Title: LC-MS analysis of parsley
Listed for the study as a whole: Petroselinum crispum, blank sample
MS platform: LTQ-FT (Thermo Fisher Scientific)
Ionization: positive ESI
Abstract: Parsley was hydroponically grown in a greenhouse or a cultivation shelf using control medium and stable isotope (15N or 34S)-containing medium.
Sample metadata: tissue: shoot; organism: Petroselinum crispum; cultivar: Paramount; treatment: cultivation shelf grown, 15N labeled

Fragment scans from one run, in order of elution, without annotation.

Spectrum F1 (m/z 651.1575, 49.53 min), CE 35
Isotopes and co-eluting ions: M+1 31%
ions = [(271.106, 100.0), (403.134, 2.2), (433.174, 5.7), (475.139, 3.5), (501.205, 1.4), (519.153, 61.6), (565.193, 6.0)]

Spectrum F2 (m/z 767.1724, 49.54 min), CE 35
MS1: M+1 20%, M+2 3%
ions = [(229.107, 2.1), (258.045, 5.7), (286.140, 2.2), (301.200, 100.0), (343.125, 1.7), (463.132, 6.4), (505.184, 6.8), (519.271, 8.8), (531.192, 1.6), (549.263, 63.0), (681.133, 24.6), (723.358, 3.5), (748.427, 1.4), (749.270, 5.6)]

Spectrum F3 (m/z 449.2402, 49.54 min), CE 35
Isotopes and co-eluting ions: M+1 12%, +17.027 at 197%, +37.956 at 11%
ions = [(157.125, 5.8), (259.094, 5.4), (269.276, 6.9), (287.294, 13.0), (387.395, 13.4), (389.978, 7.4), (403.370, 5.8), (413.392, 10.8), (416.819, 11.0), (421.473, 8.8), (424.678, 6.6), (431.274, 100.0), (434.173, 4.6), (439.878, 8.1)]

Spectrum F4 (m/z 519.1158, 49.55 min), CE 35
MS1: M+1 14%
ions = [(271.112, 100.0), (433.125, 24.7), (475.249, 4.0), (501.191, 3.7)]

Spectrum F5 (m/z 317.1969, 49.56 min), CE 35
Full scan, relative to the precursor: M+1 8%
ions = [(126.869, 4.8), (137.067, 41.9), (144.949, 6.5), (147.049, 6.2), (162.887, 37.0), (180.780, 5.3), (203.093, 3.4), (227.171, 4.8), (233.167, 4.9), (245.183, 17.7), (263.095, 49.0), (281.088, 53.9), (299.109, 100.0), (302.072, 5.4)]

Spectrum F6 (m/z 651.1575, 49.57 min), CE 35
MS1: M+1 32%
ions = [(271.125, 100.0), (403.177, 2.1), (433.237, 5.4), (475.228, 3.5), (501.197, 1.4), (519.165, 66.7), (565.209, 6.3), (633.285, 1.0)]

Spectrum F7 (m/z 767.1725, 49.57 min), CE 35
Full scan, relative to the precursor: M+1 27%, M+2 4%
ions = [(229.159, 1.6), (258.114, 4.2), (286.148, 2.9), (301.125, 100.0), (343.136, 2.3), (463.142, 6.1), (505.192, 5.1), (519.265, 7.8), (531.220, 2.1), (549.247, 66.6), (681.176, 28.5), (723.255, 4.6), (748.645, 3.2), (749.378, 5.1)]

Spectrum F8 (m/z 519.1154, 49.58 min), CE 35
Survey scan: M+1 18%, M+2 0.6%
ions = [(271.101, 100.0), (433.101, 24.0), (475.175, 4.2), (501.174, 3.3)]

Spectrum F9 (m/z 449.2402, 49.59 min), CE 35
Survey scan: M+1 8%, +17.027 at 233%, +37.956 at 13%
ions = [(199.112, 9.4), (273.033, 6.7), (287.225, 15.5), (305.354, 10.8), (317.214, 15.4), (345.249, 9.4), (369.369, 6.7), (373.281, 11.5), (388.439, 7.4), (417.246, 8.7), (421.422, 9.5), (426.783, 6.7), (431.376, 100.0), (432.323, 27.6)]

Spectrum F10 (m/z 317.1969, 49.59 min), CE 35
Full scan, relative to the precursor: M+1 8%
ions = [(126.998, 5.2), (129.073, 3.5), (136.982, 42.9), (144.993, 7.0), (146.973, 6.5), (162.939, 29.8), (203.162, 2.9), (227.180, 3.8), (233.177, 3.6), (245.248, 13.3), (263.153, 44.5), (281.114, 48.9), (299.084, 100.0), (302.119, 5.7)]

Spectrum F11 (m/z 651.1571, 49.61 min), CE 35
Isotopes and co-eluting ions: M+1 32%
ions = [(271.105, 100.0), (403.186, 1.9), (433.174, 5.1), (475.242, 3.5), (501.311, 1.5), (519.160, 62.9), (565.242, 5.2), (633.325, 1.2)]

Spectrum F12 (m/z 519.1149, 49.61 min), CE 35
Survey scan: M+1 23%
ions = [(271.095, 100.0), (433.080, 23.6), (475.236, 4.3), (501.150, 2.8)]

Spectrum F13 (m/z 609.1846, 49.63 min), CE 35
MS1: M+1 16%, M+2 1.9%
ions = [(271.162, 1.3), (272.125, 1.7), (315.146, 100.0), (447.165, 2.5), (477.078, 36.5), (590.324, 1.4), (591.263, 3.3)]

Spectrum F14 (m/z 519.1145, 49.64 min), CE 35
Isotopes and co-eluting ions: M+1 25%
ions = [(271.146, 100.0), (272.142, 16.5), (433.104, 24.8), (434.186, 5.4), (475.131, 4.7), (501.129, 2.7)]

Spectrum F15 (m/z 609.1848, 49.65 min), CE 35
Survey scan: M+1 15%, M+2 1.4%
ions = [(271.157, 2.2), (272.174, 2.9), (315.136, 100.0), (447.284, 2.5), (476.507, 3.3), (477.140, 33.0), (590.321, 1.6), (591.412, 2.3)]

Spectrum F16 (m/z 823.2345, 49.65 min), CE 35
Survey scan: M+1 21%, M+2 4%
ions = [(271.063, 66.7), (272.241, 1.4), (433.209, 6.8), (475.216, 1.6), (501.206, 1.4), (519.161, 100.0), (520.163, 2.3), (539.370, 1.0), (557.323, 1.1), (575.318, 9.5), (736.610, 1.0), (791.469, 3.1), (804.139, 1.9), (805.331, 7.3)]

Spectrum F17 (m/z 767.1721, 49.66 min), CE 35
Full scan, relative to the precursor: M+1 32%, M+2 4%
ions = [(258.130, 7.3), (286.181, 3.6), (301.126, 100.0), (302.154, 14.8), (463.127, 5.6), (505.211, 5.4), (519.246, 6.5), (531.225, 2.1), (549.166, 70.6), (550.249, 12.9), (681.158, 27.9), (682.302, 6.3), (723.175, 5.5), (749.219, 7.8)]

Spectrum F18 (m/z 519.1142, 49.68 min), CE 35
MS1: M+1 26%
ions = [(271.184, 100.0), (272.149, 14.0), (433.118, 24.0), (434.106, 5.3), (475.119, 4.2), (501.123, 2.8)]

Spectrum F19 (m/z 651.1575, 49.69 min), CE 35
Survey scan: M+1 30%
ions = [(271.147, 100.0), (272.215, 2.2), (403.281, 2.8), (433.172, 4.9), (475.272, 3.7), (501.293, 1.4), (519.145, 68.7), (520.252, 2.2), (565.136, 6.8), (633.189, 1.4)]

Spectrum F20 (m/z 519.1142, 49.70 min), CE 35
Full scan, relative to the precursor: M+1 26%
ions = [(271.123, 79.3), (272.151, 100.0), (273.115, 26.2), (433.232, 8.3), (434.142, 31.5), (435.207, 12.4), (476.158, 7.1), (477.190, 2.4), (502.143, 3.7), (503.210, 1.9)]

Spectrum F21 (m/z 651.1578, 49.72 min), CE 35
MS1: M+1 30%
ions = [(271.139, 100.0), (272.219, 1.6), (313.153, 1.0), (403.310, 2.4), (433.189, 5.0), (475.254, 3.8), (501.184, 1.5), (519.158, 71.5), (520.206, 1.5), (565.103, 6.7), (633.263, 1.2)]

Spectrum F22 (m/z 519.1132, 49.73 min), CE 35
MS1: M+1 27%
ions = [(271.149, 100.0), (272.129, 93.1), (273.110, 79.7), (433.106, 8.7), (434.138, 21.9), (435.096, 40.6), (475.326, 1.3), (476.155, 3.9), (477.202, 7.9), (502.075, 2.5), (503.227, 6.4)]

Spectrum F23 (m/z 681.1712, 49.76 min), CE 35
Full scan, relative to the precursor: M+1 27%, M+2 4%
ions = [(258.104, 2.7), (286.130, 9.9), (301.140, 100.0), (343.236, 1.0), (433.179, 2.0), (463.193, 4.7), (505.136, 3.3), (531.193, 1.4), (549.148, 53.3), (595.184, 6.5), (663.239, 2.4)]

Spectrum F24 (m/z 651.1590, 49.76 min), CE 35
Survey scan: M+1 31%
ions = [(271.147, 100.0), (272.147, 1.4), (403.288, 2.3), (433.256, 4.9), (475.227, 3.8), (501.288, 1.4), (519.164, 69.7), (520.291, 1.4), (565.130, 6.9), (633.246, 1.3)]

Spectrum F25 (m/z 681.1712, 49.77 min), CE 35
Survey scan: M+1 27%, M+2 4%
ions = [(258.111, 2.3), (286.137, 10.8), (301.109, 100.0), (302.124, 9.1), (433.181, 2.8), (463.109, 4.6), (505.146, 4.2), (531.170, 1.4), (549.143, 57.2), (550.234, 8.4), (595.083, 7.2), (596.180, 1.3), (637.152, 1.5), (663.228, 3.2)]

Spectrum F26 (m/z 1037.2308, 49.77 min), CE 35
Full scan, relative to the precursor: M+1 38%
ions = [(487.075, 18.3), (721.373, 26.5), (849.719, 19.9), (873.283, 24.9), (874.513, 79.7), (875.402, 28.3), (905.397, 41.6), (961.227, 21.5), (991.584, 13.3), (1001.237, 31.6), (1019.536, 40.3), (1020.413, 100.0)]

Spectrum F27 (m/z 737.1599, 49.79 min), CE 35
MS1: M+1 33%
ions = [(271.086, 69.6), (403.257, 2.1), (519.143, 13.8), (561.159, 4.6), (587.249, 1.6), (605.154, 100.0), (651.246, 5.6), (719.156, 1.4)]

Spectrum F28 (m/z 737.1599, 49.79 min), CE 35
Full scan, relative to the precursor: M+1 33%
ions = [(271.115, 66.2), (272.189, 4.4), (403.261, 2.4), (519.184, 13.5), (520.178, 1.5), (561.172, 4.4), (587.212, 1.2), (605.112, 100.0), (606.140, 12.0), (651.116, 5.6), (719.161, 1.3)]

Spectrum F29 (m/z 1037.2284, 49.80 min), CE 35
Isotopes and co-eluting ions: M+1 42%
ions = [(389.410, 26.2), (635.576, 35.8), (681.311, 23.9), (745.951, 33.4), (845.424, 35.8), (856.871, 49.9), (861.017, 31.0), (872.377, 26.1), (906.724, 43.0), (948.740, 40.6), (976.830, 26.2), (993.661, 23.8), (1005.212, 100.0), (1018.363, 45.4)]

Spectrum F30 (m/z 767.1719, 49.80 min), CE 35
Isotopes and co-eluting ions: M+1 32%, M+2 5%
ions = [(258.119, 8.3), (286.111, 4.3), (301.165, 100.0), (302.249, 7.8), (463.157, 5.5), (505.215, 4.4), (519.232, 6.4), (531.289, 2.8), (549.197, 71.9), (550.225, 8.6), (681.173, 24.2), (682.168, 3.3), (723.187, 4.6), (749.166, 6.1)]

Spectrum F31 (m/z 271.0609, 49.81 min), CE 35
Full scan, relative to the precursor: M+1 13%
ions = [(118.968, 4.5), (120.968, 3.7), (144.940, 10.8), (152.912, 44.5), (154.013, 1.8), (163.019, 2.2), (187.073, 1.2), (203.100, 10.3), (211.087, 2.0), (225.090, 15.9), (229.078, 12.4), (243.187, 4.1), (253.162, 2.1), (271.058, 100.0)]

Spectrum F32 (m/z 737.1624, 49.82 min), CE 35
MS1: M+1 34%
ions = [(271.078, 66.0), (403.203, 2.2), (519.238, 13.2), (561.267, 4.5), (587.305, 1.2), (605.182, 100.0), (651.133, 4.5), (719.175, 1.3)]

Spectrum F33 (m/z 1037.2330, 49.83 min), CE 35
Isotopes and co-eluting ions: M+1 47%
ions = [(502.891, 99.4), (543.473, 47.1), (615.195, 66.2), (625.466, 66.1), (652.212, 66.1), (753.659, 62.2), (831.416, 76.9), (874.297, 58.3), (885.319, 56.7), (903.340, 100.0), (927.370, 61.4), (934.250, 71.0), (993.035, 61.4), (1019.205, 47.1)]

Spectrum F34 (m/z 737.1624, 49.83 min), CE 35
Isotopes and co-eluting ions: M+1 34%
ions = [(271.109, 58.4), (272.159, 2.5), (403.192, 2.1), (519.174, 11.5), (520.181, 1.1), (561.227, 4.3), (605.127, 100.0), (606.139, 8.9), (651.126, 4.7), (719.189, 1.6)]

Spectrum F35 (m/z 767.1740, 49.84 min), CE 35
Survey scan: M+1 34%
ions = [(229.134, 2.6), (258.153, 9.0), (286.138, 3.8), (301.133, 100.0), (302.119, 7.2), (463.141, 4.9), (505.167, 5.1), (519.236, 5.8), (549.192, 71.8), (550.257, 7.6), (681.168, 23.3), (682.291, 3.2), (723.182, 5.0), (749.216, 6.5)]

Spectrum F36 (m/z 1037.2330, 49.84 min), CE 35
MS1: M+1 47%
ions = [(839.022, 27.3), (872.338, 73.7), (873.355, 25.0), (875.416, 100.0), (878.196, 43.4), (1019.526, 89.2)]

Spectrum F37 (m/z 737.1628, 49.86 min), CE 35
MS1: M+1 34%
ions = [(271.090, 63.0), (403.199, 2.2), (519.194, 12.6), (561.225, 5.7), (587.237, 1.6), (605.124, 100.0), (651.198, 4.8)]

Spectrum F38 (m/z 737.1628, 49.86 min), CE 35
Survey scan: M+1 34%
ions = [(271.102, 55.9), (272.138, 2.8), (403.218, 2.2), (519.143, 11.0), (520.151, 1.0), (561.193, 4.7), (587.275, 1.3), (605.172, 100.0), (606.211, 8.3), (651.104, 5.5), (693.208, 1.1), (719.141, 1.1)]

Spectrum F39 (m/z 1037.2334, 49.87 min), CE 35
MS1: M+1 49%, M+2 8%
ions = [(385.129, 34.9), (519.443, 32.8), (547.314, 26.1), (589.498, 24.0), (657.318, 17.7), (721.260, 26.2), (765.857, 28.3), (906.270, 28.5), (943.305, 24.2), (951.892, 52.4), (1013.524, 26.2), (1020.172, 100.0), (1024.563, 22.2)]

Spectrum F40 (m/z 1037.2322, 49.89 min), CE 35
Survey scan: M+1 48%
ions = [(657.292, 50.0), (760.696, 63.4), (813.248, 96.6), (845.388, 100.0), (858.158, 63.9), (861.582, 40.0), (875.401, 80.3), (878.340, 66.8), (885.282, 66.9), (990.112, 83.5), (1003.002, 50.1), (1015.216, 50.1), (1018.824, 80.3), (1025.385, 70.2)]

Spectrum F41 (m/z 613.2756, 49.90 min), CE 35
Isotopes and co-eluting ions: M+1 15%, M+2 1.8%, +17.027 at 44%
ions = [(449.470, 2.0), (572.120, 100.0), (589.111, 4.7), (589.843, 36.0), (592.126, 1.1), (595.137, 1.9)]

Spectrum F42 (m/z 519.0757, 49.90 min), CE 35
ions = [(271.087, 100.0), (433.126, 23.7), (475.133, 4.0), (501.114, 2.9)]

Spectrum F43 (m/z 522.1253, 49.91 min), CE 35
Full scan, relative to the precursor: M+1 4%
ions = [(271.161, 97.3), (272.167, 94.8), (273.127, 100.0), (274.133, 19.7), (433.166, 8.1), (434.298, 13.6), (435.132, 47.9), (436.201, 14.5), (475.115, 1.3), (477.049, 11.3), (478.188, 2.9), (503.127, 5.8), (504.162, 3.0)]

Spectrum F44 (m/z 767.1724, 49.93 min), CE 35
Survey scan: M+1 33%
ions = [(229.161, 1.9), (257.095, 1.8), (258.185, 5.0), (286.199, 3.3), (301.155, 100.0), (343.235, 1.5), (463.126, 6.3), (505.158, 3.8), (519.285, 5.4), (531.199, 2.2), (549.153, 64.2), (681.160, 22.6), (723.176, 3.8), (749.189, 5.5)]

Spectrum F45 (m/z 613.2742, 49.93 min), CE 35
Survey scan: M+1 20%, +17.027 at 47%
ions = [(569.461, 1.2), (572.105, 100.0), (589.146, 5.6), (589.752, 37.9), (595.365, 3.6), (603.991, 1.0)]

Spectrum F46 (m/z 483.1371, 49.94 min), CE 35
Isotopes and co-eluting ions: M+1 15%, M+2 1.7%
ions = [(288.353, 19.3), (307.245, 17.2), (315.214, 21.4), (337.189, 32.1), (361.409, 23.6), (438.286, 95.9), (439.411, 72.7), (441.101, 27.9), (447.082, 76.6), (454.917, 47.1), (464.374, 100.0), (465.493, 83.3), (473.753, 17.2)]

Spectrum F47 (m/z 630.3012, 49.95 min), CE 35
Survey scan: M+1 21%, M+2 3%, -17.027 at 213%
ions = [(271.050, 2.8), (288.937, 5.3), (306.957, 10.3), (338.979, 2.4), (419.105, 33.4), (429.071, 6.5), (447.035, 16.2), (464.461, 2.6), (465.125, 38.2), (482.945, 100.0), (594.438, 2.9), (595.103, 17.8), (611.677, 3.9), (612.740, 24.2)]

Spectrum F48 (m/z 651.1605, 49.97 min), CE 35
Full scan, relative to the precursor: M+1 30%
ions = [(271.120, 100.0), (403.302, 2.2), (433.170, 5.7), (475.198, 4.9), (501.256, 1.7), (519.155, 66.8), (565.169, 6.6), (633.258, 1.4)]

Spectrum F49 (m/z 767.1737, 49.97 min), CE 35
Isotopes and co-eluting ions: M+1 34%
ions = [(229.090, 2.0), (257.106, 1.5), (258.156, 4.7), (286.094, 3.5), (301.141, 100.0), (343.243, 1.6), (463.192, 6.8), (505.284, 4.3), (519.185, 5.3), (531.205, 2.1), (549.158, 64.0), (681.162, 21.6), (723.171, 4.6), (749.130, 5.1)]

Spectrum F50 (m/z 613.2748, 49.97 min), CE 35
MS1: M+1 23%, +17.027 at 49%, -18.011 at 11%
ions = [(285.245, 1.5), (449.159, 1.1), (572.107, 100.0), (589.105, 4.3), (589.828, 38.8), (594.743, 1.2), (595.447, 2.4)]

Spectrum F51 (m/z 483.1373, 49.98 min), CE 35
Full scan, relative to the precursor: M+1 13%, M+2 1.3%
ions = [(288.965, 5.1), (337.144, 4.6), (379.340, 6.1), (388.146, 9.6), (392.683, 6.7), (393.408, 6.1), (400.892, 7.6), (437.271, 13.7), (438.390, 29.8), (447.354, 5.1), (451.366, 5.1), (463.466, 7.1), (464.323, 11.7), (465.153, 100.0)]

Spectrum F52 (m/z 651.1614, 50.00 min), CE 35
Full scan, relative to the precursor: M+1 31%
ions = [(271.141, 100.0), (403.193, 1.8), (433.253, 5.3), (475.225, 5.7), (501.282, 1.7), (519.162, 62.4), (565.164, 5.8), (607.183, 1.1), (633.354, 1.2)]

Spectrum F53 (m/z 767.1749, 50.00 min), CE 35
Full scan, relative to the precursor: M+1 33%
ions = [(229.172, 1.9), (258.170, 6.4), (286.236, 3.6), (301.127, 100.0), (343.191, 1.6), (463.132, 5.9), (505.209, 4.6), (519.227, 5.1), (531.221, 2.2), (549.137, 63.5), (635.193, 1.9), (681.146, 22.6), (723.190, 3.6), (749.278, 5.2)]

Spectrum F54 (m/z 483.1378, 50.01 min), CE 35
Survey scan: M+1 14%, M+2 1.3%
ions = [(260.967, 5.8), (271.072, 6.5), (289.074, 19.9), (290.285, 5.8), (302.936, 10.0), (306.977, 11.9), (338.984, 6.9), (392.188, 6.9), (438.354, 32.6), (439.506, 12.4), (447.064, 28.4), (447.681, 6.2), (464.340, 62.1), (465.249, 100.0)]

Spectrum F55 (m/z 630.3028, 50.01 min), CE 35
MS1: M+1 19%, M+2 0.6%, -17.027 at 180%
ions = [(271.039, 2.8), (288.892, 8.6), (307.188, 11.9), (363.194, 3.2), (419.012, 45.3), (429.122, 4.5), (447.154, 19.3), (464.502, 6.3), (465.149, 42.5), (482.455, 12.9), (483.063, 100.0), (594.923, 29.0), (611.829, 7.4), (612.771, 26.3)]

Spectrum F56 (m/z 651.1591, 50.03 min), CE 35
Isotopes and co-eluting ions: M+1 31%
ions = [(271.092, 100.0), (403.161, 1.9), (433.132, 5.5), (475.208, 5.4), (501.231, 1.5), (519.148, 64.8), (565.096, 6.1), (633.291, 1.2)]

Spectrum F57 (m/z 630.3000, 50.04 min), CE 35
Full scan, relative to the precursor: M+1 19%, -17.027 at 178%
ions = [(289.003, 5.4), (307.010, 11.7), (363.302, 3.6), (419.197, 30.4), (429.183, 6.3), (436.810, 3.9), (447.128, 19.3), (465.128, 46.3), (482.458, 8.3), (483.090, 100.0), (585.603, 4.5), (595.107, 27.4), (612.282, 8.9), (612.944, 12.0)]

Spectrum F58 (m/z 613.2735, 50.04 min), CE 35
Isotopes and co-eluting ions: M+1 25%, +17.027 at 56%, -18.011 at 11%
ions = [(415.207, 4.8), (421.475, 4.9), (432.170, 8.4), (438.238, 5.5), (548.020, 4.6), (551.796, 5.5), (568.231, 9.9), (570.180, 15.2), (573.013, 100.0), (574.808, 6.4), (589.779, 17.6), (590.847, 30.3), (596.295, 28.3), (605.939, 6.8)]

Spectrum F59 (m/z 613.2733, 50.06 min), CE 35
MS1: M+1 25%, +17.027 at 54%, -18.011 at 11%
ions = [(449.672, 3.0), (452.277, 4.9), (526.417, 6.6), (568.242, 8.8), (569.563, 3.5), (570.468, 7.5), (572.442, 31.8), (573.154, 100.0), (578.344, 3.5), (590.643, 45.0), (591.360, 3.8), (592.824, 3.3), (595.669, 4.5), (596.455, 6.5)]

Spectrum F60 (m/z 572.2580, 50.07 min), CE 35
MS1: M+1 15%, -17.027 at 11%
ions = [(230.896, 61.6), (248.991, 44.6), (260.774, 9.6), (273.045, 6.0), (302.957, 25.7), (320.921, 11.1), (343.122, 28.6), (360.362, 9.1), (361.059, 44.2), (371.076, 10.3), (389.047, 77.3), (406.385, 19.8), (406.987, 100.0), (424.907, 98.3)]

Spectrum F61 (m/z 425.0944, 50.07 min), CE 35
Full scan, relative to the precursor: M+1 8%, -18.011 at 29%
ions = [(174.872, 18.0), (206.964, 13.8), (247.941, 16.9), (249.261, 11.7), (298.293, 12.7), (312.910, 11.7), (325.235, 19.1), (361.418, 11.7), (379.756, 27.4), (381.335, 39.4), (389.236, 21.2), (396.891, 22.2), (406.451, 100.0), (407.346, 46.4)]

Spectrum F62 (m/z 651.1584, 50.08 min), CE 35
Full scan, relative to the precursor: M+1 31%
ions = [(271.091, 100.0), (272.070, 72.0), (273.138, 49.0), (433.261, 3.6), (434.196, 2.9), (435.223, 7.2), (476.241, 7.8), (477.278, 7.6), (519.175, 21.6), (520.172, 43.9), (521.213, 91.2), (566.607, 5.7), (567.245, 7.8), (635.306, 5.5)]

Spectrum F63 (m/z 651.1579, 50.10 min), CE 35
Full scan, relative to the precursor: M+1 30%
ions = [(271.145, 100.0), (272.219, 1.4), (403.231, 2.4), (433.172, 4.8), (475.302, 5.7), (501.188, 1.4), (519.162, 70.6), (520.177, 1.4), (565.115, 6.7), (607.179, 1.1), (633.185, 1.2)]

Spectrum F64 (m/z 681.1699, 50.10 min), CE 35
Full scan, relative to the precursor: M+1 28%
ions = [(258.158, 2.8), (286.134, 9.5), (301.155, 100.0), (343.295, 1.1), (433.181, 3.0), (463.120, 5.3), (505.232, 3.7), (531.143, 1.4), (549.174, 54.1), (595.206, 6.8), (637.095, 1.2), (662.357, 1.3), (663.373, 2.9)]

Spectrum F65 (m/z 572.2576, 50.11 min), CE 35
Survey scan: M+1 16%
ions = [(231.059, 62.0), (249.030, 43.7), (273.109, 7.4), (285.004, 7.1), (302.835, 26.2), (320.947, 9.9), (343.019, 28.9), (360.984, 49.1), (370.932, 9.2), (389.023, 64.2), (406.301, 8.2), (406.969, 100.0), (424.252, 9.5), (424.871, 85.6)]

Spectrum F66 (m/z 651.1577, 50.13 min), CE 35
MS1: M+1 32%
ions = [(271.167, 100.0), (272.181, 1.0), (403.320, 2.3), (433.277, 4.9), (475.243, 5.3), (501.308, 1.5), (519.194, 70.5), (565.150, 7.0), (633.269, 1.3)]

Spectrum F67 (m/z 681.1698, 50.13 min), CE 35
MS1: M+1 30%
ions = [(258.158, 2.5), (286.193, 9.6), (301.116, 100.0), (433.297, 2.0), (463.212, 5.2), (505.215, 3.8), (531.218, 1.5), (549.132, 53.0), (595.223, 6.7), (662.466, 1.7), (663.332, 2.3)]

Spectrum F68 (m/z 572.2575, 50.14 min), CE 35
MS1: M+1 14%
ions = [(213.058, 6.0), (231.009, 56.8), (248.944, 44.7), (261.006, 6.1), (273.155, 5.9), (302.991, 20.8), (320.900, 8.5), (343.043, 23.6), (360.930, 46.6), (371.047, 7.2), (389.114, 58.9), (406.992, 100.0), (424.243, 9.4), (424.971, 78.6)]

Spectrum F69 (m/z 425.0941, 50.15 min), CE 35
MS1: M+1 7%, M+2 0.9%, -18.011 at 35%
ions = [(215.183, 9.6), (277.024, 7.4), (309.323, 7.8), (348.404, 8.7), (351.115, 7.8), (353.866, 10.5), (357.202, 13.0), (359.419, 11.8), (367.310, 15.2), (374.862, 8.8), (381.238, 17.7), (406.360, 36.0), (407.333, 100.0), (409.934, 6.5)]

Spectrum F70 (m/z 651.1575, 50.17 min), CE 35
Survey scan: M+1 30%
ions = [(271.137, 100.0), (272.201, 2.0), (313.281, 1.0), (403.348, 2.3), (433.179, 4.5), (475.231, 4.9), (501.221, 1.3), (519.206, 68.6), (520.140, 2.2), (565.108, 6.5), (633.275, 1.3)]

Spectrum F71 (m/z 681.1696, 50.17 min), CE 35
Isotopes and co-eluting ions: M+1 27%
ions = [(258.212, 2.6), (286.173, 9.3), (301.110, 100.0), (343.252, 1.3), (433.222, 2.1), (463.216, 4.6), (505.242, 3.4), (531.111, 1.3), (549.121, 52.9), (595.241, 5.2), (637.182, 1.2), (662.279, 1.3), (663.291, 2.5)]

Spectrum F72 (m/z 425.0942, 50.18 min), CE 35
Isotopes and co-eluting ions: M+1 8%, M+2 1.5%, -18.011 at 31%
ions = [(149.901, 7.5), (261.185, 16.4), (287.262, 8.4), (291.057, 8.9), (311.215, 7.5), (359.956, 15.9), (363.203, 12.8), (381.407, 30.0), (389.386, 8.4), (394.452, 7.5), (396.406, 10.2), (405.729, 9.3), (406.868, 100.0), (413.140, 7.5)]

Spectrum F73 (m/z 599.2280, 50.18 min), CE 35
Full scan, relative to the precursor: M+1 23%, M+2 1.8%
ions = [(187.069, 1.1), (253.211, 3.7), (271.122, 100.0), (391.227, 1.1), (417.358, 4.0), (435.224, 28.0), (452.794, 4.4), (453.405, 26.3), (537.392, 1.6), (555.360, 8.0), (581.347, 2.5)]

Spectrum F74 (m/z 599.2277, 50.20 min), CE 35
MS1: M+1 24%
ions = [(253.205, 4.4), (270.238, 4.4), (271.203, 100.0), (289.259, 1.2), (391.219, 1.3), (417.261, 4.3), (435.197, 26.8), (453.334, 29.4), (537.359, 2.6), (555.393, 9.9), (581.223, 2.7)]

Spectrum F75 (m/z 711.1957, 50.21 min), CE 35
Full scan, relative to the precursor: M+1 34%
ions = [(261.109, 5.8), (271.090, 100.0), (279.039, 1.6), (313.175, 1.9), (403.221, 1.4), (433.097, 53.1), (549.207, 9.4), (692.214, 1.4), (693.258, 5.1)]

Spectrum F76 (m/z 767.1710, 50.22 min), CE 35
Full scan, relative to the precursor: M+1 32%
ions = [(229.149, 2.8), (258.172, 10.0), (286.128, 3.3), (301.154, 100.0), (302.246, 6.8), (463.182, 2.9), (505.138, 2.8), (519.216, 7.4), (549.141, 55.9), (550.262, 5.1), (635.158, 13.8), (681.165, 11.4), (723.172, 2.9), (749.197, 3.1)]

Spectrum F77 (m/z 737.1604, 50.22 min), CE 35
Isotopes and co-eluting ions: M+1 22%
ions = [(271.091, 100.0), (403.272, 1.9), (433.182, 6.6), (471.170, 1.0), (475.208, 3.5), (489.271, 5.2), (501.298, 1.6), (519.147, 76.2), (561.178, 4.4), (587.179, 1.2), (605.163, 65.0), (651.146, 8.3), (693.339, 1.8), (719.255, 2.4)]

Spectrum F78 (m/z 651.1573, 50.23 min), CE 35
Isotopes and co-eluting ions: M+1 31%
ions = [(271.101, 100.0), (272.094, 73.5), (273.066, 52.0), (434.275, 4.6), (435.192, 5.4), (476.130, 4.1), (477.203, 6.2), (519.163, 18.3), (520.150, 48.2), (521.234, 99.9), (566.344, 4.3), (567.213, 9.5), (609.429, 3.4), (635.250, 7.5)]

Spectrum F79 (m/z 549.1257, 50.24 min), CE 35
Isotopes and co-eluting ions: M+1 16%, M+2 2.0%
ions = [(301.133, 100.0), (463.109, 28.8), (505.212, 5.5), (531.056, 3.7)]

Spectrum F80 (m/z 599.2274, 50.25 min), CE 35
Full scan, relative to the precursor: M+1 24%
ions = [(253.171, 3.8), (271.123, 100.0), (351.237, 1.0), (391.195, 1.5), (409.360, 1.3), (417.277, 3.3), (435.326, 26.3), (453.269, 31.5), (537.334, 1.9), (555.416, 9.2), (580.716, 1.0), (581.417, 2.5)]

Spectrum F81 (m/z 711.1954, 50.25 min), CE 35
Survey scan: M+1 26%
ions = [(261.172, 5.2), (271.102, 100.0), (313.149, 1.3), (403.191, 1.3), (433.178, 57.6), (549.281, 9.0), (692.243, 1.3), (693.200, 5.9)]

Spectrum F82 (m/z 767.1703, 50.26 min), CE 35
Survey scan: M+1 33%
ions = [(229.140, 2.5), (258.090, 9.3), (286.126, 4.2), (301.185, 100.0), (302.241, 6.4), (463.184, 3.3), (519.214, 6.9), (549.169, 54.1), (550.285, 5.0), (635.174, 22.8), (636.240, 3.6), (681.150, 10.0), (723.180, 2.8), (749.226, 3.4)]

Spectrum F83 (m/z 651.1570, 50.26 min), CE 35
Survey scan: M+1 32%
ions = [(271.107, 100.0), (272.146, 67.1), (273.171, 52.0), (433.187, 3.8), (434.101, 5.0), (435.286, 7.5), (467.244, 4.8), (477.065, 5.3), (519.188, 19.5), (520.325, 49.4), (521.175, 81.7), (567.050, 12.6), (621.309, 4.8), (635.340, 7.7)]

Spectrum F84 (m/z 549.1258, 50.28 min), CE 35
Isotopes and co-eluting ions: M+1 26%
ions = [(301.150, 100.0), (463.099, 26.3), (505.168, 5.6), (531.248, 3.0)]

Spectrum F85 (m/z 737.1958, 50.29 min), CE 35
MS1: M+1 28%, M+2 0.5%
ions = [(271.110, 90.9), (313.202, 1.6), (433.111, 7.7), (471.227, 1.0), (475.142, 3.8), (489.256, 4.0), (501.211, 1.6), (519.139, 100.0), (561.285, 1.8), (605.209, 21.0), (651.107, 6.2), (719.339, 2.2)]

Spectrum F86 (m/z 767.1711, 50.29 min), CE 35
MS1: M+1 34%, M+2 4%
ions = [(229.063, 2.9), (258.082, 9.5), (286.115, 4.8), (301.120, 100.0), (302.208, 7.0), (463.163, 3.6), (519.205, 5.8), (549.157, 50.5), (550.198, 5.1), (635.172, 31.8), (636.266, 4.3), (681.149, 10.7), (723.121, 2.4), (749.265, 2.8)]

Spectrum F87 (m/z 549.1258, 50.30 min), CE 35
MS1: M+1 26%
ions = [(301.182, 100.0), (302.151, 12.6), (463.135, 29.3), (464.109, 5.1), (505.115, 6.6), (506.184, 1.2), (531.090, 3.7)]

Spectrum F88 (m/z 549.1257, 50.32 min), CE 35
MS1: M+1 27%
ions = [(301.138, 100.0), (463.100, 27.2), (505.098, 5.6), (531.191, 3.0)]

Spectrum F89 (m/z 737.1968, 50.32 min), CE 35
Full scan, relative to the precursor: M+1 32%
ions = [(271.114, 83.5), (313.199, 1.4), (433.187, 7.2), (471.318, 1.0), (475.266, 3.5), (489.229, 4.2), (501.269, 1.1), (519.157, 100.0), (561.324, 1.5), (605.235, 11.2), (651.154, 5.3), (719.325, 2.0)]

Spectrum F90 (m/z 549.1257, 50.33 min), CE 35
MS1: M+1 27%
ions = [(301.147, 100.0), (302.142, 12.8), (463.119, 29.1), (464.123, 5.0), (505.144, 6.5), (506.142, 1.1), (531.122, 3.0)]

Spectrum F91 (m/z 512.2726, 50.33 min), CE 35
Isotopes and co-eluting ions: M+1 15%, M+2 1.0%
ions = [(163.018, 5.3), (314.695, 2.8), (320.195, 5.6), (320.965, 50.5), (338.933, 100.0), (350.326, 2.1), (427.206, 1.2), (467.325, 1.3), (468.445, 1.7), (472.115, 2.4), (492.121, 1.3), (493.447, 3.9), (494.228, 19.9), (494.999, 25.0)]
